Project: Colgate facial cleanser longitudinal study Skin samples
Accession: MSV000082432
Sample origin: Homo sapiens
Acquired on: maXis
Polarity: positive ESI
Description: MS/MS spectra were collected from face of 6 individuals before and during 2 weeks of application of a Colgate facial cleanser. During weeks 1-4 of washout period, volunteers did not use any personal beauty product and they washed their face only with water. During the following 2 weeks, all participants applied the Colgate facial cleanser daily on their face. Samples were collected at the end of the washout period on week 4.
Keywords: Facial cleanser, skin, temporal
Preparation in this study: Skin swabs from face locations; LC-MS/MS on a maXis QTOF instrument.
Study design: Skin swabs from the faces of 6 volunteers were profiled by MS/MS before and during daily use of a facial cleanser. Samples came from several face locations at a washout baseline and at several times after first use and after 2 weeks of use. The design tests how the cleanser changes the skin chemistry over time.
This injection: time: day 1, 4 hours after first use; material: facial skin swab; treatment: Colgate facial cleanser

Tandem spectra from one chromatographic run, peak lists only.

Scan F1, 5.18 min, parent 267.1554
msms = [(98.9804, 13), (135.0807, 9), (151.0356, 8), (167.1026, 13), (185.1318, 12), (191.1018, 10), (209.1105, 4), (210.1149, 7), (221.1462, 10), (223.1311, 3), (223.1809, 8), (225.1426, 7), (231.1658, 10), (239.1950, 8), (249.1369, 16), (250.0217, 9), (250.1366, 6), (263.0732, 11), (265.1408, 8), (267.1547, 100)]

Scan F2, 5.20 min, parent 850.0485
msms = [(119.0793, 20), (120.0892, 5), (126.0920, 5), (131.0692, 6), (176.1544, 5), (227.1447, 5), (227.9169, 6), (230.9286, 6), (240.1723, 6), (250.9064, 6), (268.2582, 7), (299.9419, 6), (360.3208, 5), (384.1999, 6), (415.2061, 12), (416.1976, 7), (429.1941, 6), (431.9419, 12), (432.2387, 8), (433.2418, 14), (435.2861, 12), (437.1883, 58), (437.2419, 10), (438.2024, 16), (439.9933, 6), (553.2651, 7), (563.9959, 5), (583.9632, 7), (602.2952, 6), (655.9589, 5), (675.9688, 31), (695.9728, 8), (807.9963, 100), (809.0024, 25), (848.5195, 6), (850.0389, 38)]

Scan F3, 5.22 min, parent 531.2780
msms = [(113.0615, 24), (118.0850, 26), (119.0848, 100), (129.0512, 24), (133.0700, 40), (141.0877, 31), (169.0890, 34), (177.1086, 20), (191.1381, 21), (197.1252, 21), (221.1527, 19), (229.2141, 24), (251.1686, 21), (253.1410, 23), (255.2276, 30), (259.2233, 27), (273.1409, 19), (276.2002, 19), (291.2617, 22), (293.2128, 26), (299.1443, 19), (313.1884, 23), (318.2281, 21), (333.2017, 35), (340.6866, 27), (359.2236, 24), (395.1865, 19), (411.1874, 22), (415.2093, 20), (496.2848, 22), (511.2882, 20), (513.3592, 20), (515.2638, 22), (523.2750, 23), (529.3438, 62), (531.2736, 92)]

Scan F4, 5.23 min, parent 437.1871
msms = [(96.0525, 4), (97.0283, 5), (99.0416, 4), (125.0589, 7), (125.0918, 4), (137.0911, 4), (149.0951, 5), (155.1087, 4), (169.0802, 4), (172.1007, 4), (195.1005, 4), (197.1238, 6), (201.1636, 4), (209.1470, 4), (216.0520, 4), (223.0807, 4), (234.2122, 6), (239.1026, 3), (259.1727, 6), (264.2396, 4), (267.1285, 5), (270.1670, 3), (296.1973, 5), (315.1230, 3), (334.1783, 4), (356.2319, 5), (396.1217, 3), (401.3072, 4), (403.2068, 3), (417.2740, 3), (419.3065, 3), (420.2466, 3), (421.2973, 4), (435.2306, 5), (435.2802, 9), (437.1904, 100)]

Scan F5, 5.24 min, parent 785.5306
msms = [(268.2608, 100), (269.2652, 16), (371.3240, 81), (372.3279, 16)]

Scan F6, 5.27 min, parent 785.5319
msms = [(125.0983, 5), (133.0887, 8), (155.1379, 5), (161.0925, 4), (169.0804, 4), (173.1188, 5), (184.0957, 4), (206.1253, 5), (231.1348, 6), (233.1074, 5), (233.1602, 7), (236.1413, 4), (241.1319, 10), (247.1236, 5), (259.1895, 5), (268.2633, 100), (269.1812, 6), (269.2606, 17), (281.1224, 5), (283.1665, 4), (307.2346, 6), (317.1126, 5), (332.1548, 5), (335.2802, 4), (337.1030, 5), (371.2742, 6), (371.3293, 44), (372.3281, 20), (372.3684, 4), (385.1629, 5), (457.2921, 6), (628.3662, 5), (732.4612, 4), (767.4443, 5)]

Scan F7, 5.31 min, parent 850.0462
msms = [(299.1635, 13), (307.1974, 5), (431.9419, 4), (543.9482, 7), (563.9689, 5), (581.9719, 4), (583.9744, 5), (655.9736, 5), (675.9786, 12), (807.9987, 100), (809.0064, 18), (850.0527, 24)]

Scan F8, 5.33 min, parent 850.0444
msms = [(170.0811, 6), (200.1100, 4), (210.9558, 5), (212.9199, 5), (225.9318, 7), (227.9270, 4), (228.9056, 6), (246.9171, 7), (287.1870, 4), (288.0149, 4), (291.1979, 7), (299.1599, 18), (300.1911, 5), (328.9741, 6), (359.9393, 4), (413.2724, 4), (451.2843, 4), (451.9537, 8), (523.9556, 5), (563.9530, 10), (656.0148, 4), (675.9919, 15), (702.4089, 5), (808.0062, 100), (809.0129, 22), (809.0726, 5), (810.0175, 7), (850.0514, 34)]

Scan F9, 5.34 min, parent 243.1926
msms = [(81.0681, 37), (110.1008, 29), (149.0857, 27), (163.0960, 18), (179.1785, 25), (182.1226, 16), (189.1562, 29), (191.1465, 15), (197.1656, 34), (197.1837, 24), (202.2225, 32), (207.1314, 26), (209.1514, 24), (227.1976, 14), (243.1925, 100)]

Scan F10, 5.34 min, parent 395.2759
msms = [(95.0827, 20), (99.0425, 43), (107.0822, 27), (109.0677, 41), (125.0988, 22), (155.0677, 39), (156.0818, 19), (157.0723, 19), (159.1186, 19), (166.1580, 20), (177.1191, 19), (191.1328, 18), (195.1452, 24), (205.1568, 25), (207.1345, 21), (207.1596, 22), (207.1848, 24), (211.1590, 25), (213.1140, 20), (223.1131, 26), (239.1536, 26), (245.1596, 21), (255.1634, 19), (262.2241, 18), (279.1992, 18), (287.1805, 19), (295.2286, 23), (296.2276, 19), (351.1416, 100), (351.2142, 23), (358.2422, 28), (358.2812, 33), (359.2469, 24), (361.2293, 21), (377.2609, 50), (393.2531, 38)]

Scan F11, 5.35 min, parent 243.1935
msms = [(95.0848, 67), (112.1195, 8), (119.0472, 17), (127.1077, 33), (129.0807, 31), (141.1227, 17), (158.1369, 28), (161.1371, 45), (187.1712, 21), (197.1060, 26), (197.1969, 28), (200.1507, 18), (201.1671, 50), (207.1310, 44), (223.1632, 18), (225.1964, 33), (226.1902, 21), (227.1903, 19), (231.1971, 7), (243.1911, 100)]

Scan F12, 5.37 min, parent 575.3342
msms = [(109.0922, 15), (173.1331, 26), (175.1475, 10), (181.1271, 10), (184.1040, 11), (187.1495, 11), (195.1409, 11), (220.1243, 11), (223.1366, 13), (228.1147, 10), (231.1663, 10), (254.0519, 10), (263.1212, 12), (278.1468, 10), (292.2138, 11), (299.1647, 100), (300.1681, 13), (322.1988, 13), (335.2307, 11), (374.2307, 11), (383.1886, 10), (403.1992, 12), (407.1713, 11), (417.2815, 12), (421.2597, 14), (513.3505, 15), (517.2509, 11), (531.2755, 12), (538.2967, 13), (547.2481, 11), (555.3322, 15), (556.3210, 15), (556.4246, 11), (557.3900, 11), (559.3577, 12), (573.3267, 16)]

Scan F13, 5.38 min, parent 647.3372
msms = [(111.0803, 31), (125.0980, 24), (153.0930, 29), (161.0709, 23), (175.0782, 25), (185.1850, 23), (197.1276, 28), (209.1473, 26), (211.1279, 21), (221.1541, 24), (225.0014, 87), (227.1196, 22), (229.1556, 36), (229.2164, 38), (230.1481, 28), (240.1510, 22), (273.2332, 26), (274.2453, 21), (283.1604, 29), (295.0620, 25), (305.1775, 21), (313.0417, 23), (335.2138, 90), (335.2655, 23), (336.2188, 37), (337.1071, 24), (357.0653, 22), (357.1129, 29), (358.0985, 29), (373.1346, 23), (387.1497, 35), (423.3537, 21), (437.3466, 30), (645.3254, 28), (645.4280, 29), (647.3408, 100)]

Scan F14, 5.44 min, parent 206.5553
msms = [(105.0333, 100), (149.1302, 22), (160.9942, 32), (194.9939, 13), (198.0101, 11)]

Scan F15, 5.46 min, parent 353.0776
msms = [(97.0598, 14), (105.0304, 12), (147.1209, 15), (163.1130, 11), (181.1254, 12), (198.1287, 16), (209.1161, 12), (217.1562, 11), (219.1402, 15), (219.1802, 15), (236.1512, 11), (241.0878, 12), (243.2097, 14), (251.1545, 14), (267.1177, 8), (269.1781, 5), (289.1756, 13), (299.2323, 14), (307.1891, 11), (315.0467, 12), (317.2444, 7), (336.2527, 8), (351.2077, 36), (353.0769, 100)]

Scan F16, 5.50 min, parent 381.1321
msms = [(83.0871, 4), (99.0806, 5), (109.0923, 4), (121.0997, 7), (123.0719, 6), (125.0882, 7), (143.1178, 6), (150.0647, 6), (155.1063, 6), (169.1334, 6), (169.1518, 4), (170.1285, 6), (191.1454, 5), (195.1406, 4), (202.1745, 4), (209.1249, 4), (214.1347, 4), (221.1022, 4), (223.1699, 6), (224.1829, 4), (227.1974, 4), (234.1925, 6), (243.2290, 6), (258.2202, 4), (261.2419, 5), (262.2278, 7), (265.1623, 4), (281.1281, 6), (303.2027, 6), (305.2491, 4), (323.2155, 7), (343.2337, 4), (344.2802, 5), (362.2510, 4), (379.3036, 5), (381.1370, 100)]

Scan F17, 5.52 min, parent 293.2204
msms = [(125.0814, 17), (137.0543, 41), (143.0700, 31), (151.0977, 52), (165.0904, 37), (167.1003, 47), (169.0917, 28), (174.1370, 33), (185.1231, 25), (189.1196, 48), (199.1463, 33), (211.1386, 31), (213.1422, 24), (215.1227, 11), (217.1923, 30), (233.1936, 37), (235.0891, 37), (235.1396, 37), (236.1329, 11), (249.1475, 24), (249.1787, 37), (250.1185, 41), (257.1699, 74), (275.1783, 29), (275.2068, 100), (277.2123, 91), (291.1811, 32)]

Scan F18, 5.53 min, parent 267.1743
msms = [(95.0845, 24), (98.9897, 39), (99.0815, 27), (115.0757, 31), (151.1171, 9), (155.1459, 28), (159.0729, 34), (166.1021, 23), (189.1763, 25), (191.1535, 25), (217.2613, 7), (231.1789, 41), (233.1566, 23), (240.0457, 18), (240.1985, 14), (249.1435, 41), (249.1925, 100), (251.1994, 28)]

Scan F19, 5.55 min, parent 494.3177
msms = [(85.0625, 47), (93.0660, 39), (108.0842, 23), (121.0990, 33), (151.1075, 22), (153.0433, 23), (164.0799, 36), (175.0756, 26), (177.1161, 32), (179.1051, 30), (184.0820, 24), (191.1065, 29), (193.1583, 21), (201.0916, 22), (205.1176, 28), (208.1418, 32), (209.0765, 29), (211.1282, 21), (223.1452, 29), (225.1482, 33), (235.1629, 29), (291.1737, 26), (295.2216, 26), (299.1624, 24), (307.2442, 28), (328.1895, 22), (344.2614, 25), (369.2196, 21), (418.2451, 21), (421.2381, 28), (441.3533, 21), (450.2440, 21), (477.2679, 34), (477.3548, 26), (479.3180, 22), (494.3226, 100)]

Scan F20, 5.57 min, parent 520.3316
msms = [(89.0638, 5), (106.0441, 5), (184.0716, 100), (185.0851, 15), (205.1189, 5), (251.1665, 5), (309.1835, 4), (318.1485, 5), (337.2542, 5), (338.2596, 4), (361.2767, 4), (403.2219, 4), (403.2662, 4), (421.2323, 4), (503.3249, 5), (517.3151, 7), (518.3031, 7), (520.3299, 34)]

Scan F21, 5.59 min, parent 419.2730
msms = [(110.0686, 6), (119.0856, 7), (127.0694, 9), (137.0611, 5), (141.1275, 6), (143.1101, 5), (165.1208, 6), (173.1297, 5), (181.0684, 7), (184.0846, 6), (187.1306, 6), (203.1159, 5), (241.0442, 5), (252.1996, 7), (263.1316, 5), (267.0927, 4), (287.2077, 5), (294.2183, 5), (306.1666, 6), (307.2467, 5), (322.1903, 6), (322.2291, 6), (343.0785, 4), (358.1432, 5), (367.3391, 3), (377.2200, 3), (378.2801, 7), (385.2614, 7), (395.1642, 5), (401.2712, 6), (403.2382, 3), (416.3260, 4), (416.3682, 6), (417.2424, 9), (417.3172, 4), (419.2734, 100)]

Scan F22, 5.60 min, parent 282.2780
msms = [(93.0689, 6), (98.0982, 7), (99.0483, 8), (107.0804, 4), (111.0795, 6), (137.1233, 9), (148.1135, 6), (159.1140, 8), (175.1404, 5), (183.1088, 7), (191.1604, 6), (211.2071, 5), (229.1245, 8), (233.1018, 5), (234.0752, 7), (235.2451, 4), (239.0993, 9), (245.2181, 6), (247.2658, 5), (252.1894, 6), (252.2547, 6), (263.2323, 7), (264.2819, 4), (280.2010, 5), (282.2748, 100)]

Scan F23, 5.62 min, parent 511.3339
msms = [(95.0817, 38), (99.0810, 36), (151.1185, 58), (157.0953, 53), (161.1320, 51), (175.1181, 53), (181.1150, 41), (203.1079, 49), (209.1283, 51), (217.1559, 57), (225.1499, 79), (237.2249, 53), (241.1632, 39), (257.1125, 45), (262.1705, 51), (272.1867, 40), (274.1480, 35), (286.2137, 48), (299.1496, 40), (311.2270, 58), (317.2029, 100), (331.2271, 39), (333.2258, 46), (381.2078, 36), (419.2386, 40), (441.1667, 38), (449.2920, 45), (454.2324, 57), (457.3434, 43), (459.3386, 36), (473.3445, 69), (491.3472, 57), (493.3105, 51), (495.3025, 59), (509.2607, 55), (509.3634, 43)]

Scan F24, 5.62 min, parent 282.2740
msms = [(95.0899, 14), (97.0986, 54), (109.0588, 17), (109.1027, 6), (111.0808, 18), (112.1168, 12), (113.0589, 19), (123.0723, 13), (125.1017, 27), (135.0897, 19), (141.1290, 14), (159.1121, 12), (166.1231, 11), (167.1088, 14), (179.1448, 11), (179.1778, 15), (205.1882, 21), (211.1660, 19), (223.2305, 23), (227.1085, 18), (245.1898, 17), (263.1750, 7), (265.1385, 16), (265.2445, 15), (265.2772, 16), (268.1215, 16), (268.1528, 5), (277.9846, 6), (279.9511, 7), (282.2737, 100)]

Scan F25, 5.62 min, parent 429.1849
msms = [(93.0744, 25), (95.0481, 21), (105.0309, 20), (110.1001, 25), (119.0828, 23), (123.0785, 28), (127.1077, 33), (131.0791, 18), (141.0614, 32), (141.0931, 19), (141.1331, 14), (144.1042, 22), (173.1052, 18), (195.1222, 100), (211.1141, 13), (227.1299, 19), (231.2032, 16), (239.1188, 11), (251.1655, 22), (263.2351, 17), (302.1477, 13), (306.2035, 15), (309.2429, 32), (316.1950, 19), (325.2183, 8), (349.2256, 22), (349.2897, 38), (350.3036, 23), (400.2641, 16), (409.3076, 13), (411.2202, 14), (412.2721, 31), (427.2225, 23), (427.2573, 22), (427.3073, 16), (427.3672, 13)]

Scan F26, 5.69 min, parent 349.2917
msms = [(89.0602, 29), (109.1035, 15), (119.0907, 29), (123.0784, 24), (125.0915, 25), (142.0955, 24), (149.1376, 24), (151.0977, 27), (155.1890, 34), (157.0970, 10), (164.1058, 27), (169.1035, 11), (177.0923, 22), (177.1163, 42), (183.1304, 30), (195.1256, 100), (199.2168, 28), (214.1529, 20), (221.1439, 15), (243.2392, 42), (244.2209, 27), (263.1610, 37), (291.2275, 25), (295.2219, 15), (301.2348, 8), (303.2243, 20), (323.2123, 19), (332.1985, 7), (335.2489, 10), (346.0021, 11), (347.1672, 7), (347.2303, 13), (347.3065, 13)]

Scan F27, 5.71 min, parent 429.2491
msms = [(133.0858, 5), (195.1206, 24), (349.2908, 100), (350.2926, 15), (429.2429, 9)]

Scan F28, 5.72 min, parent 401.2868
msms = [(97.1088, 4), (99.0786, 5), (105.0675, 3), (109.0608, 4), (113.0341, 3), (125.1099, 3), (126.1173, 5), (163.1462, 5), (171.1104, 2), (201.0529, 2), (211.0984, 2), (215.0687, 3), (235.1164, 4), (243.1781, 4), (249.1967, 4), (264.1635, 3), (269.1830, 3), (273.0615, 2), (282.2714, 24), (283.2771, 9), (283.3053, 5), (295.2235, 3), (297.2495, 3), (305.1244, 3), (315.2705, 4), (320.2172, 3), (344.2373, 4), (345.1218, 2), (355.3063, 2), (363.2511, 3), (367.2410, 2), (381.2857, 4), (396.9370, 2), (399.2834, 5), (399.3326, 5), (401.2817, 100)]

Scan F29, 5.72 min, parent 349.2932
msms = [(99.0825, 18), (99.1197, 20), (124.0387, 23), (133.0890, 32), (141.0860, 15), (143.1065, 12), (171.1162, 15), (177.1613, 13), (179.0961, 24), (195.1214, 38), (201.1597, 13), (207.0933, 12), (211.1366, 7), (215.0435, 14), (227.1770, 10), (239.1650, 11), (243.2312, 12), (256.2344, 22), (259.0656, 5), (263.1392, 12), (271.1624, 27), (283.2175, 6), (329.2338, 14), (329.2804, 11), (330.2095, 13), (331.2496, 9), (347.1742, 12), (347.2211, 12), (349.2910, 100)]

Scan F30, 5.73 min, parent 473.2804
msms = [(133.0855, 7), (177.1104, 9), (239.1511, 12), (287.2646, 5), (393.3214, 100), (394.3218, 28), (395.3376, 4), (471.2691, 7)]

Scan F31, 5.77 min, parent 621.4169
msms = [(93.0780, 34), (95.0898, 35), (139.0578, 47), (147.1149, 36), (169.1075, 41), (173.1174, 35), (191.0982, 54), (212.9254, 35), (213.0743, 33), (225.9247, 59), (232.9265, 34), (249.1259, 41), (253.1816, 33), (256.1537, 32), (277.1714, 42), (277.2177, 38), (285.9479, 36), (303.2120, 57), (312.9457, 32), (329.9598, 37), (335.2093, 33), (337.1013, 35), (337.2178, 34), (351.1375, 32), (352.1160, 33), (366.1779, 32), (370.2110, 33), (373.9786, 35), (393.9670, 32), (404.2974, 35), (419.2211, 32), (455.9879, 40), (478.3165, 42), (585.3897, 38), (618.3377, 34), (619.3807, 100)]

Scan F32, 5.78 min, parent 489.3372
msms = [(97.0963, 3), (109.0964, 2), (121.0998, 3), (156.1023, 3), (161.1024, 2), (169.8110, 2), (177.1045, 3), (187.1418, 2), (195.1195, 3), (201.0704, 2), (211.0901, 3), (212.0353, 3), (215.1289, 3), (217.1466, 3), (236.1528, 3), (247.1302, 3), (249.0378, 2), (259.1388, 3), (288.1214, 2), (296.1794, 3), (308.1226, 2), (389.2926, 3), (393.3118, 10), (393.3459, 8), (410.3383, 7), (411.3491, 4), (411.3879, 3), (417.2361, 3), (419.3064, 2), (468.4428, 3), (473.2642, 2), (486.3175, 2), (487.2931, 4), (487.3179, 4), (487.4093, 2), (489.3309, 100)]

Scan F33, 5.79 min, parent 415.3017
msms = [(111.1146, 36), (133.0626, 65), (149.1348, 46), (154.1181, 24), (165.1361, 22), (169.0800, 45), (179.9881, 62), (203.0995, 40), (223.1438, 46), (223.1668, 35), (227.1799, 41), (228.1781, 48), (243.0357, 32), (253.1677, 23), (261.1421, 41), (263.1397, 41), (278.2244, 50), (280.1243, 48), (281.1431, 100), (305.0721, 41), (309.1933, 36), (353.1670, 25), (354.3011, 27), (362.2720, 31), (363.2652, 27), (367.4098, 26), (369.1517, 30), (377.3055, 37), (395.2651, 24), (396.2812, 33), (396.3161, 61), (397.2110, 39), (397.2763, 28), (399.2472, 29), (413.2554, 46), (413.3062, 29)]

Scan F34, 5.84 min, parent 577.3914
msms = [(99.0767, 21), (123.0391, 22), (163.1066, 25), (177.1270, 19), (183.0872, 19), (190.1133, 22), (205.0927, 30), (209.0964, 20), (211.1229, 24), (267.1195, 21), (267.1767, 25), (275.1868, 23), (276.1314, 26), (290.2164, 33), (307.1393, 40), (309.1197, 20), (327.2518, 27), (335.2462, 24), (351.2231, 22), (363.2489, 31), (366.1909, 24), (421.2184, 26), (437.3604, 27), (440.2784, 24), (447.1785, 24), (447.2743, 20), (461.2526, 21), (481.3648, 52), (498.3839, 100), (498.4425, 52), (498.4937, 24), (499.4159, 43), (518.2203, 25), (575.3116, 20), (575.3596, 48), (575.3965, 31)]

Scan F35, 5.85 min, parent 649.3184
msms = [(89.0590, 1), (177.1145, 1), (199.2054, 1), (227.1211, 1), (239.0895, 1), (243.1259, 1), (283.1166, 1), (297.2455, 1), (309.1301, 1), (337.1076, 1), (365.1514, 1), (377.2043, 1), (485.3453, 1), (529.3770, 11), (530.3741, 3), (531.3769, 1), (547.3909, 1), (548.4007, 1), (549.2985, 1), (549.3871, 1), (561.2670, 1), (569.3685, 1), (569.4308, 4), (570.4302, 1), (646.4128, 1), (647.4037, 1), (649.3261, 100)]

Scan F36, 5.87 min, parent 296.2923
msms = [(81.0776, 1), (93.0629, 6), (109.0932, 4), (135.1060, 7), (141.1209, 5), (150.1313, 3), (155.1263, 6), (163.1481, 5), (183.1268, 3), (184.0689, 5), (190.0870, 2), (191.1318, 3), (241.1238, 5), (244.0245, 5), (250.2198, 3), (251.1531, 4), (251.1889, 5), (255.2140, 3), (255.2285, 3), (257.2538, 4), (265.1689, 2), (275.2559, 5), (277.2054, 9), (278.9548, 1), (279.1917, 3), (280.1913, 1), (280.2658, 4), (282.1036, 2), (296.2888, 100)]

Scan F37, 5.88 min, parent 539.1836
msms = [(85.0587, 18), (109.0970, 16), (121.0988, 17), (125.0887, 16), (127.1112, 18), (149.0907, 15), (151.1083, 15), (159.0849, 17), (167.0735, 18), (171.0953, 18), (175.1020, 22), (185.1292, 28), (201.1464, 19), (215.1050, 17), (218.0154, 19), (239.1572, 16), (241.1601, 23), (255.2366, 15), (273.1368, 19), (283.2380, 19), (291.1228, 20), (313.2176, 17), (321.1596, 17), (342.1795, 16), (394.1740, 16), (399.2562, 17), (411.1622, 17), (435.3392, 18), (480.4947, 16), (503.3292, 24), (520.3348, 16), (521.2844, 16), (521.3676, 15), (523.3566, 15), (537.2657, 25), (539.1873, 100)]

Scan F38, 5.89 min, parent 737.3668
msms = [(93.0674, 20), (133.0892, 16), (137.0582, 19), (197.1375, 16), (208.1381, 16), (216.0400, 16), (235.1777, 18), (253.1823, 20), (277.2225, 16), (283.1111, 18), (287.1713, 16), (317.1469, 17), (335.1253, 19), (337.2261, 18), (364.1829, 18), (369.1326, 16), (385.1891, 18), (441.2906, 16), (491.3602, 18), (535.3550, 20), (612.8707, 17), (617.4501, 93), (618.3816, 28), (618.4612, 100), (636.3973, 26), (636.4643, 21), (636.5023, 18), (645.3036, 16), (654.4355, 17), (656.3944, 21), (657.4540, 40), (657.5104, 71), (658.5333, 24), (721.4991, 16), (734.5097, 17), (735.4498, 37)]

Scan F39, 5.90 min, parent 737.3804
msms = [(109.1038, 16), (125.0889, 14), (133.0855, 19), (167.1068, 17), (177.1057, 21), (183.0438, 14), (208.1671, 15), (223.1417, 13), (227.1819, 14), (243.2318, 19), (297.1842, 16), (320.2535, 14), (323.1540, 14), (353.2151, 15), (373.2123, 16), (377.2078, 17), (403.1280, 14), (415.1324, 14), (427.0957, 15), (444.2557, 16), (617.4221, 100), (618.4188, 28), (618.4633, 18), (635.4340, 19), (636.4205, 25), (636.4758, 19), (637.4108, 15), (637.4368, 14), (638.4415, 19), (641.4164, 19), (657.4653, 31), (657.5446, 22), (658.4603, 33), (734.5150, 20), (735.4197, 37), (735.4678, 73)]

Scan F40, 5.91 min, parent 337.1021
msms = [(85.0676, 43), (95.0460, 42), (109.0984, 48), (119.0856, 47), (131.0948, 56), (133.0758, 31), (139.0684, 56), (142.9352, 92), (169.1078, 47), (181.1116, 44), (192.0795, 39), (193.1281, 34), (195.1234, 85), (200.1075, 30), (233.1298, 61), (233.2304, 10), (247.0249, 28), (249.1656, 24), (261.1714, 47), (277.1683, 27), (292.1893, 40), (299.1937, 44), (317.2233, 23), (319.2111, 100), (320.1629, 39), (321.2218, 34), (335.2245, 29), (335.2596, 17), (335.3096, 18)]
